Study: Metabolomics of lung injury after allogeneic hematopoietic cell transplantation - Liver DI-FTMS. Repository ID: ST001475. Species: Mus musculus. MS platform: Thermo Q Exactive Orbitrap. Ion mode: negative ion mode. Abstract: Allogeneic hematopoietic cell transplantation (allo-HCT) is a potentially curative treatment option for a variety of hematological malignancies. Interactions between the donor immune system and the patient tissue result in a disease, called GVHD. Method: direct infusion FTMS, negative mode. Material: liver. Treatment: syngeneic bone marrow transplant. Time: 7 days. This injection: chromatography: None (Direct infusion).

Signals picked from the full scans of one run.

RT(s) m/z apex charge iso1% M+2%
355 737.589 8.0e4 - - -
355 654.487 7.9e4 - - -
355 317.226 7.8e4 - - -
355 744.529 6.9e4 - - -
360 800.566 1.8e5 - - -
360 905.766 1.2e5 - - -
360 902.761 1.2e5 - - -
360 904.762 1.0e5 - - -
360 889.574 7.9e4 - - -
360 773.564 7.0e4 - - -
365 890.711 3.4e5 - - -
365 920.746 2.2e5 - - -
365 1449.985 7.4e4 - - -
365 829.594 7.1e4 - - -
371 872.577 1.2e5 - - -
371 1387.818 6.9e4 - - -
376 916.726 3.1e5 - - -
376 684.608 8.2e4 - - -
376 1385.807 7.6e4 - - -
382 202.079 5.7e6 - - -
382 216.082 9.0e5 - - -
382 768.547 2.6e5 - - -
387 919.745 2.2e5 - - -
387 768.520 8.5e4 - - -
392 850.584 1.8e5 - - -
392 1322.703 8.5e4 - - -
392 820.523 7.8e4 - - -
398 852.591 1.2e5 - - -
398 717.611 7.2e4 - - -
414 768.547 2.6e5 - - -
414 827.585 1.1e5 - - -
414 236.106 7.2e4 - - -
419 631.491 7.6e4 - - -
430 890.710 3.7e5 - - -
430 940.725 8.0e4 - - -
435 202.079 5.6e6 - - -
435 849.580 2.0e5 - - -
435 923.759 8.7e4 - - -
435 1508.716 8.0e4 - - -
446 940.725 7.6e4 - - -
